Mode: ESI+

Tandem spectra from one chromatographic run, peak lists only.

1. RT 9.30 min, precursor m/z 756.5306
233.1753;4
309.2802;4
311.2955;5
322.2515;3
371.2363;4
409.1534;4
411.3566;6
412.3658;3
513.3393;5
699.4613;4
752.9859;4
753.4730;6
753.5775;13
754.0217;6
754.4587;4
754.5665;15
754.9991;7
756.5287;100

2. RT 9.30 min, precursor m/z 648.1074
183.0873;7
233.1757;7
247.1535;8
293.2316;9
311.1853;7
389.2275;10
389.2643;7
618.4508;7
639.8849;8
641.0933;8
643.3934;8
644.4863;15
644.9319;15
645.4935;18
645.9453;8
646.3616;8
646.4415;17
648.1054;100

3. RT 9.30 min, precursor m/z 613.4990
125.0576;7
156.1753;8
175.1451;7
195.0868;7
196.1359;7
209.0815;8
216.8824;9
217.1206;8
221.1212;7
277.1186;7
279.9243;7
312.2212;7
602.4451;7
610.3126;13
610.4586;9
611.4109;9
611.4705;12
613.4979;100

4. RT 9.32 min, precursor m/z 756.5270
127.1147;5
225.0731;4
310.2837;3
429.2861;5
473.2609;3
671.9352;5
702.1339;4
731.9465;4
745.5127;3
753.5051;4
753.5729;16
754.0543;6
754.4630;3
754.5513;19
754.6404;3
754.8754;4
755.0044;8
756.5292;100

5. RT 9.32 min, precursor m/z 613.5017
99.0441;8
149.0952;9
157.1147;10
178.0840;9
196.1388;11
242.1050;9
283.2784;11
352.2555;11
395.2515;8
428.3741;9
484.3974;8
507.2924;8
575.4886;8
610.9291;8
611.3029;16
611.4109;13
611.9174;9
613.5030;100

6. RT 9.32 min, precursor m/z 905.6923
215.1293;7
443.3764;5
600.9206;4
669.4835;5
741.4793;6
749.1218;5
768.0182;7
817.0436;5
825.5585;7
901.5820;7
901.6432;6
902.1053;11
902.5859;7
902.6223;6
902.6666;6
903.6600;11
904.1083;6
905.6887;100

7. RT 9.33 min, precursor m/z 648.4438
175.1406;7
214.1371;4
217.1128;6
221.1285;5
233.1618;5
247.8276;9
267.1767;6
282.2859;4
311.2939;5
322.1515;5
387.2690;5
621.4014;6
633.0142;5
645.1237;5
645.4489;7
645.9642;5
646.4496;14
648.4409;100

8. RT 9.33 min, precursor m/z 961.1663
171.1190;8
309.2788;12
325.1764;9
663.4896;7
753.4963;8
761.0193;9
762.9420;9
835.5601;8
881.0730;7
889.5845;10
892.6065;10
924.1110;7
957.6165;8
958.4021;8
958.6542;19
959.2052;8
959.6562;42
961.1663;100

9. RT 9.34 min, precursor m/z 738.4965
117.0922;29
133.0869;9
217.1037;12
303.1976;10
309.2765;17
310.2856;10
328.2845;9
339.3517;12
453.3133;11
485.2948;11
487.3112;11
655.4237;10
735.5068;45
735.5787;9
736.4257;12
736.5105;25
736.6213;11
738.5052;100

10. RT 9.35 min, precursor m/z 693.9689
117.0912;13
119.0650;12
137.1288;12
163.1207;13
295.2484;12
303.1606;13
307.2631;12
309.2732;17
311.2905;18
326.3165;16
627.9391;16
652.1761;12
690.5278;15
691.3785;15
691.4687;26
691.4944;32
692.4429;22
693.9675;100

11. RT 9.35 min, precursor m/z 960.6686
117.0896;8
159.1132;6
311.3108;6
428.3968;7
523.2361;7
692.4863;6
789.5015;7
795.5645;6
853.5862;7
909.2861;7
956.6429;6
957.1202;7
957.6599;7
958.1432;13
958.1848;15
958.5101;7
958.6754;11
960.6644;100

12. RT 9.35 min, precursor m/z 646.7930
117.0918;100
159.1151;36
186.1241;40
214.1577;48
228.1483;41
248.1697;47
267.1651;36
300.1753;36
331.2161;37
438.2989;44
452.4648;36
467.8070;47
578.5356;35
643.1904;38
643.4314;43
643.9403;36
644.4460;67
645.2825;38

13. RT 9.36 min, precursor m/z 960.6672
176.1408;10
209.1195;6
309.2891;7
545.3666;5
795.5615;6
924.8846;6
951.1423;6
956.6088;8
956.7189;8
956.7628;6
957.1528;5
957.6530;7
957.7187;8
958.1690;6
958.2131;6
958.6859;6
959.1428;8
960.6626;100

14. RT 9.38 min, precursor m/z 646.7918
101.0975;45
115.0757;49
233.1784;55
247.8258;48
264.7021;57
273.1875;100
325.8940;46
361.2426;58
380.2693;65
463.9147;46
546.8917;46
577.8641;51
617.4407;46
619.5797;57
643.1307;62
643.3475;46
643.4581;49
644.4355;54

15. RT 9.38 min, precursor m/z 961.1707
207.0228;4
233.1587;4
273.1836;4
309.2700;5
679.4511;8
681.4662;5
688.4124;4
725.0758;4
876.0614;4
880.5864;4
906.9008;5
958.2100;4
958.6186;7
958.6744;5
958.7092;6
959.0113;6
959.1846;5
961.1724;100

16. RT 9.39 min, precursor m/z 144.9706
121.9655;100
123.9632;5
131.9609;23
133.9594;2

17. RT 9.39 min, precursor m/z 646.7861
157.1074;70
203.0975;80
282.2965;54
299.1511;44
309.1166;47
380.2414;66
387.2369;94
389.2812;70
409.2766;57
495.8297;50
525.3439;51
561.3667;54
594.8834;53
643.4891;83
643.5737;47
644.4132;63
644.5346;100
645.0021;76

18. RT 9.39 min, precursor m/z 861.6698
148.1210;6
215.1442;7
264.1783;6
309.2783;14
311.2916;7
349.2670;6
649.9562;6
796.4769;7
803.2200;10
857.6429;7
858.0488;12
858.6018;8
859.0697;9
859.5907;13
859.6526;28
859.8575;8
860.0350;6
861.6654;100

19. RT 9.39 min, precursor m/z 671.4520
124.1199;34
299.8641;39
311.2915;57
361.2555;29
409.1858;30
425.2605;34
503.3449;32
589.4191;40
611.3718;36
630.9272;35
668.1520;42
668.4742;41
668.6453;45
669.3287;71
669.4677;63
669.5205;73
669.7610;33
671.4590;100

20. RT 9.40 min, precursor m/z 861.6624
117.0958;12
128.1177;4
249.1448;4
303.1735;4
308.2373;4
378.4561;4
758.5352;4
778.5233;4
779.0183;4
783.0115;5
806.0298;4
857.5587;13
857.6313;8
858.0755;9
858.6131;4
859.6450;32
860.0599;10
861.6619;100

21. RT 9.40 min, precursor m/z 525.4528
118.9500;5
177.0918;6
190.9026;11
195.1830;6
197.0608;5
265.1100;5
270.2454;10
271.2303;7
326.3028;5
371.2331;6
377.2278;5
410.3572;5
522.5891;6
523.2161;6
523.2911;7
523.3394;11
523.4472;5
525.4469;100

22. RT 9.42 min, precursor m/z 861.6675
244.1620;4
283.2596;4
523.3655;4
662.5466;6
734.4429;7
744.8207;4
803.5483;4
841.5327;4
857.6216;5
857.7078;5
858.0676;11
858.2224;9
858.5731;10
859.0743;6
859.5974;13
859.6561;16
860.0867;5
861.6644;100

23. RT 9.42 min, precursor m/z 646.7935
81.0685;52
118.0930;62
143.1098;52
267.1732;57
287.1883;59
306.2093;55
311.2925;64
319.1913;76
331.2035;57
379.2390;60
389.2516;67
495.2966;57
560.2965;60
578.3628;57
610.5908;52
632.7704;57
643.4935;78
644.4817;100

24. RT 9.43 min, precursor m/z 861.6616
151.1419;4
161.1345;4
249.0584;7
404.2195;4
428.2979;4
443.3418;4
616.4410;4
782.4966;4
826.3514;6
857.5464;4
857.6442;4
857.9008;4
858.0901;6
858.5787;9
859.0793;6
859.5432;6
859.6440;11
861.6662;100

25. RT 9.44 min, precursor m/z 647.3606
99.0802;29
186.1190;49
215.1408;26
222.1419;29
233.1758;46
261.1865;25
264.1822;32
291.2211;35
298.2619;24
359.1844;29
371.2342;26
515.6771;25
579.4079;26
608.4124;27
644.4636;40
644.5013;26
645.5098;38
647.3635;100

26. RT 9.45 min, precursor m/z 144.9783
103.9554;2
121.9657;100
123.9636;4
131.9612;31
144.9812;30

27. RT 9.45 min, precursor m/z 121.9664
103.9546;10
121.9652;100

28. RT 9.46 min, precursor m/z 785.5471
157.1171;12
199.1335;7
204.1526;8
267.1237;7
291.2295;8
302.2138;13
349.2310;8
544.3608;7
751.7001;7
781.5565;13
781.6218;10
782.5240;21
783.0258;7
783.0757;10
783.4039;9
783.4946;7
783.5871;23
785.5488;100

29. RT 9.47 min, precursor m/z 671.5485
245.1023;11
296.1873;17
305.8767;13
312.3127;13
337.2504;14
640.4206;14
661.0657;11
667.9637;13
668.1204;27
668.4521;24
668.4890;20
668.9724;12
669.3298;14
669.4587;24
669.5125;31
669.5563;15
669.9777;18
671.5463;100

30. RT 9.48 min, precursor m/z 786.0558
101.0952;11
117.0973;9
121.0782;8
195.1474;15
215.1514;8
222.9765;8
233.1770;9
283.1834;9
312.2202;9
473.3089;9
571.0553;8
777.7402;9
778.8104;8
782.5198;11
783.0814;14
783.5858;37
784.0540;11
786.0532;100

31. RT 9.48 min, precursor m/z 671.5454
103.0786;9
142.9888;7
233.1830;7
283.1136;8
305.1356;8
331.2543;8
340.2274;10
530.4223;7
595.3905;10
667.7650;15
668.1297;21
668.4552;16
668.9804;12
669.4449;10
669.5281;25
669.8820;7
669.9749;16
671.5475;100

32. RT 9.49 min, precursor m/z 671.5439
175.1023;4
213.1239;4
297.1239;3
361.2256;3
378.8563;4
412.3275;3
556.2980;4
667.4470;6
667.7849;32
668.1284;26
668.2593;4
668.4128;7
668.4497;15
668.5144;4
669.3417;9
669.4795;16
669.9617;12
671.5418;100

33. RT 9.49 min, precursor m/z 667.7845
117.0931;15
192.0884;14
227.8122;15
239.1296;12
247.8294;14
261.1360;17
273.6944;15
311.2903;29
321.1965;16
385.2365;25
417.2228;12
426.7451;16
517.3373;16
546.3267;12
586.3515;14
664.4363;10
664.4702;26
667.7830;100

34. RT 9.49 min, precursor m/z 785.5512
186.1302;6
199.1360;5
233.1664;5
309.2807;8
370.7659;5
429.2499;6
435.2414;5
591.4250;5
663.0259;5
781.5314;16
782.0543;13
782.1285;5
783.0316;7
783.0723;16
783.5420;13
783.5857;15
784.0435;9
785.5516;100

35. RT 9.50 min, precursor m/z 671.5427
101.0664;3
123.0647;4
175.1302;4
308.9998;4
387.1654;4
570.7365;4
628.4854;3
649.9073;4
667.6513;5
667.7880;19
668.1259;17
668.4690;13
668.7992;4
669.4230;8
669.5035;7
669.5847;4
669.9620;7
671.5430;100

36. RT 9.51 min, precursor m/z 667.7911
164.9859;10
169.0358;9
175.1343;12
175.9822;8
186.1285;20
244.1646;10
311.2930;23
312.2992;8
339.2224;9
358.1944;8
555.3291;8
604.8508;12
606.4959;8
641.3002;8
652.9841;8
665.2902;16
665.4415;29
667.7907;100

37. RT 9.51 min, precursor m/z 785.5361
195.1460;6
204.1471;6
265.1798;7
268.1611;6
339.1359;7
455.8093;6
720.6411;7
767.9943;7
781.5413;9
781.5795;7
782.0472;11
782.1771;6
782.5190;11
782.6033;8
783.0491;6
783.4914;9
783.5815;17
785.5478;100

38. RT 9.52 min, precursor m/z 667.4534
117.0910;9
171.1021;6
214.1120;6
215.1483;9
247.8255;8
273.7025;6
311.2949;17
365.1568;6
385.2360;6
389.2367;7
447.2971;9
468.3023;8
503.3253;6
605.3275;7
611.9343;7
665.4680;8
665.7875;12
667.4498;100

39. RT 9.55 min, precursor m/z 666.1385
81.0283;23
117.0890;27
280.1144;18
302.7175;22
305.8562;21
307.1674;18
309.2899;30
311.2914;100
312.3089;34
380.7484;20
440.1830;21
508.4163;25
630.6240;27
646.5652;20
656.4808;21
662.4645;27
662.7023;20
663.5223;31

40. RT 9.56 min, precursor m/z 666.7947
117.0902;68
157.1262;45
174.0732;41
186.1263;47
273.1867;60
286.8807;48
311.2921;91
312.2954;56
327.0854;49
448.3088;43
467.3077;45
607.4020;43
633.2248;41
648.4724;59
662.3150;40
663.4554;59
664.4272;100
665.0365;41

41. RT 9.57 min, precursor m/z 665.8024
186.1241;33
211.1202;31
267.1796;100
267.8444;37
270.9088;32
273.1845;32
286.8579;30
333.1716;30
379.7495;31
380.7544;46
406.9508;33
411.2672;33
487.3342;39
662.6440;30
663.4197;90
663.4765;94
664.1663;58
665.7994;31

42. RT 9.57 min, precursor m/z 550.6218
100.1100;2
183.1309;1
184.9129;2
187.0070;1
193.0122;3
209.0732;3
225.1558;2
233.0756;2
238.2538;1
296.3254;3
297.3368;2
298.3203;1
298.3481;12
299.3553;3
355.1751;1
548.0413;2
549.0582;2
550.6285;100

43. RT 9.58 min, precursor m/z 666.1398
117.0895;63
157.1033;50
175.1378;51
193.1477;45
247.8265;59
306.2090;58
311.2923;72
447.3148;42
459.3489;48
467.2864;38
467.8044;40
662.4475;75
662.5842;43
663.3093;50
663.4771;89
663.9551;69
664.3895;46
664.4590;100

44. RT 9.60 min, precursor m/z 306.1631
169.9935;7
189.0485;7
229.1220;9
247.1377;6
248.9669;11
283.1703;7
304.1392;7
306.1587;100

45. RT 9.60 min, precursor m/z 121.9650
98.9461;4
121.9647;100

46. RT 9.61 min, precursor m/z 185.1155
94.9351;6
114.9554;23
115.9599;7
116.9534;5
121.9670;5
127.9771;4
128.9557;5
132.9659;22
139.9776;5
143.9584;26
148.9581;6
160.9501;4
161.9678;13
163.9633;4
185.1167;100

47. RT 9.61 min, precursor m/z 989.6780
172.1314;6
255.2309;6
293.2021;5
451.3052;5
570.3915;6
577.2849;7
642.4529;5
683.4528;7
771.4522;6
805.4911;6
817.0989;9
824.9113;5
930.4043;6
933.6563;7
963.1110;8
985.6234;6
987.6499;11
989.6847;100

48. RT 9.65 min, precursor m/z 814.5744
117.0933;19
309.2810;17
324.8788;10
395.0052;12
525.8441;11
529.3995;11
584.4114;11
662.4402;10
670.9779;10
701.4482;10
760.4825;10
811.4958;10
811.5604;51
812.0732;18
812.5366;24
812.6205;14
813.0612;14
814.5715;100

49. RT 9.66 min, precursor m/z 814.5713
115.1192;12
254.1848;15
311.2859;31
325.2223;19
468.3254;12
651.7006;11
674.9093;12
807.6476;11
810.5748;14
811.0327;19
811.2632;13
811.3157;14
811.5566;22
812.0983;12
812.5594;11
812.6315;12
813.0677;11
814.5729;100

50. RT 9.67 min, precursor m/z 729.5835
133.1009;8
175.1333;8
243.0893;8
272.0555;8
499.8449;8
527.3151;7
685.4543;11
696.9827;11
716.9404;7
726.3510;8
726.5078;14
726.5736;7
727.0122;15
727.3594;7
727.5060;20
727.5699;12
728.0143;14
729.5849;100

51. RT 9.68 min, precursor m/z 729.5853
185.1442;3
283.2650;6
291.1449;4
309.1644;6
387.2371;5
629.1174;3
643.4094;3
672.4620;6
685.2183;4
685.4419;6
686.4386;7
727.0215;5
727.4549;7
727.5298;11
727.6197;5
727.6762;7
728.0029;13
729.5843;100

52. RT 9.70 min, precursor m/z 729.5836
109.0640;3
210.0842;3
217.1032;3
312.1491;3
408.2642;3
474.1335;3
564.3951;4
615.4434;3
648.8755;3
680.7825;3
685.4186;4
711.1469;3
726.0059;7
726.9998;8
727.4629;6
727.5580;8
728.0025;10
729.5852;100

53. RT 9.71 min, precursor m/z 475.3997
99.0325;7
121.0165;8
122.0121;7
137.0088;13
137.0568;7
144.0880;6
155.0188;8
171.0163;11
207.1846;8
211.1015;8
338.1020;7
396.2528;6
457.4045;15
472.3331;6
472.4980;7
473.2906;7
473.3652;6
475.4005;100

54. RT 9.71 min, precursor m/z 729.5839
97.0339;3
181.1005;3
185.1256;5
301.1860;3
307.2683;3
345.7464;3
391.2242;3
519.2632;3
601.3795;3
685.4276;3
686.4503;6
707.3630;3
726.5060;4
727.1239;3
727.4908;9
727.5792;7
728.0145;3
729.5847;100

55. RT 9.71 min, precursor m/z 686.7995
185.1374;10
244.1610;9
309.2851;9
327.2202;10
352.1530;14
363.8911;11
400.2164;10
403.2417;18
555.8535;12
675.0903;9
682.9579;14
683.4264;10
683.4752;22
684.0046;23
684.4771;20
684.5348;14
685.1519;9
686.7995;100

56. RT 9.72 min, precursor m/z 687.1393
117.0910;7
227.8064;8
257.8095;8
389.2562;7
437.2495;8
467.7949;8
487.3142;7
496.8263;10
506.3619;7
582.0470;7
646.7366;14
683.4625;22
683.9856;22
684.4687;26
684.9612;12
685.1508;9
685.4664;32
687.1324;100

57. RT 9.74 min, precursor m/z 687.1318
117.0905;9
181.0835;5
286.8628;5
357.4432;6
438.2700;7
584.3807;7
683.3275;7
683.4790;20
683.5366;6
683.9852;14
684.4675;35
684.8643;6
684.9561;14
685.1415;7
685.3532;11
685.4610;29
685.5551;18
687.1364;100

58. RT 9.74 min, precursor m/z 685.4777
117.0903;28
156.0893;16
173.1115;19
302.2075;26
305.1934;19
306.1970;17
313.1993;16
404.2453;39
472.1727;17
523.2620;23
603.4246;16
670.9958;19
681.9916;17
683.4041;21
683.4739;100
683.5453;18
683.6265;16
685.4822;31

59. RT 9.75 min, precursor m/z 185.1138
82.0276;2
114.9522;8
115.9579;2
116.9501;2
116.9703;3
117.9800;2
129.9744;2
133.0285;2
137.9710;2
143.9539;6
150.9763;2
158.9548;2
161.9713;14
163.9633;5
163.9862;2
168.0936;2
171.9793;3
185.1152;100

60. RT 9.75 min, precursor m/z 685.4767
157.1260;22
206.1347;17
245.0805;16
267.1804;17
273.1873;37
325.2203;15
337.1675;15
345.2313;20
371.2430;15
403.2481;29
583.8932;17
603.4760;19
666.8121;16
682.3958;29
682.4741;31
682.9769;22
683.4817;100
683.5391;18

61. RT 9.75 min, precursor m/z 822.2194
99.0809;18
102.0990;10
153.0480;9
175.1493;9
302.2100;11
307.1598;10
366.2456;12
389.2469;11
486.3526;10
496.3341;12
671.4557;13
736.0335;10
739.9940;10
818.5602;12
819.4846;11
819.5441;12
820.5773;17
822.2299;100

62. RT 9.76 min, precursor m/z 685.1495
108.0833;23
125.0602;27
186.1255;53
228.8120;25
247.8277;38
273.1873;22
277.2327;25
306.2271;32
653.4130;34
663.4517;23
679.4158;28
680.1533;38
681.4691;36
682.4608;28
683.0018;27
683.3442;26
683.4803;100
683.5339;43

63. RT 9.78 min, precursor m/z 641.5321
83.0616;7
163.0696;3
217.1095;3
290.1768;5
295.1157;3
295.1503;4
303.2332;3
314.9770;3
346.2299;5
479.3243;3
480.8571;3
585.4520;5
638.4469;8
639.4492;19
639.5277;13
639.5740;5
639.9518;21
641.5307;100

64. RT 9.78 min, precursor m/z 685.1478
117.0900;100
279.1989;42
301.0941;51
305.8701;44
368.1242;44
403.2407;44
505.3343;53
544.7097;49
670.9556;48
674.3870;48
679.4681;52
679.8124;73
680.1506;56
682.4657;49
683.3140;78
683.3617;65
683.4722;74
683.5378;71

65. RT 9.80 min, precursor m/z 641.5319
117.0903;2
137.0923;3
141.0609;3
163.0744;3
249.1894;3
265.9467;3
283.2581;5
288.1558;3
305.8769;3
312.3154;3
323.1581;3
410.3109;3
572.6015;3
638.4407;6
639.4549;17
639.5164;8
639.9562;16
641.5335;100

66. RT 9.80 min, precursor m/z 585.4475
81.0320;3
209.1337;4
282.2769;3
323.1376;4
329.0310;4
329.3251;4
351.2306;3
432.3268;3
529.4007;4
530.3970;3
531.4020;5
558.0070;7
559.0233;3
583.2808;3
583.3253;4
583.3703;5
583.4918;17
585.4481;100

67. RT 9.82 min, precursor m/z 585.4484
132.9850;3
148.0860;3
186.9976;3
242.1542;3
283.2625;3
304.9800;4
349.9624;2
505.0682;3
529.3803;8
541.2014;3
558.0305;3
560.0269;2
566.5563;2
582.3275;4
583.2811;3
583.4296;3
583.4904;11
585.4488;100

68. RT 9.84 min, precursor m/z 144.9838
121.9653;100
123.9640;4
131.9609;32
144.9813;28

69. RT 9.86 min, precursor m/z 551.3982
83.0826;15
179.0681;15
179.9936;20
213.1144;20
258.0565;16
281.2411;17
291.2275;15
296.3324;31
298.3481;73
299.3601;18
323.2586;23
325.0166;17
356.1822;16
393.2812;15
480.8927;23
518.8375;21
522.7659;18
551.4030;100

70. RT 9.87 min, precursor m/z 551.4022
113.1305;8
123.0444;17
129.0724;8
157.0464;9
186.1355;10
199.1219;7
209.0731;12
251.1276;10
298.3421;18
300.3533;15
404.1457;8
442.2065;8
451.1724;9
530.7717;8
537.4087;8
546.3715;8
548.0379;9
551.4028;100

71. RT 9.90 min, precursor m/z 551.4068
99.1170;4
212.9691;4
217.1021;4
219.1809;5
249.1073;5
296.3211;6
297.8399;4
298.3526;19
299.3455;9
307.1681;5
323.1458;4
372.1247;4
487.3217;4
525.8887;4
547.1235;5
549.3067;4
549.6361;4
551.4033;100

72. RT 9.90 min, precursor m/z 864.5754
179.1067;10
189.0497;9
240.1908;11
255.1555;9
283.2544;22
309.2616;10
309.2769;13
725.4360;8
749.4146;8
780.0563;11
841.4967;9
842.2656;10
846.8110;9
860.7957;11
861.5728;56
862.0665;52
862.5770;24
864.5823;100

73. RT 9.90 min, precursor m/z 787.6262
121.1081;4
157.1006;3
177.1180;3
263.1028;3
305.8521;3
428.3570;4
443.2725;4
567.3443;3
621.4117;4
770.1506;4
783.8380;4
784.0311;4
784.1939;4
784.6805;4
785.4302;3
785.5770;7
786.0619;7
787.6248;100

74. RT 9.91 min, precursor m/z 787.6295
189.0186;4
195.1163;4
217.1065;4
247.2438;4
283.1144;4
333.2031;11
343.2570;5
438.1790;4
511.9997;4
758.1138;5
783.5222;11
783.5765;4
783.6805;7
784.0168;11
784.5241;14
785.5783;7
785.8393;4
787.6284;100
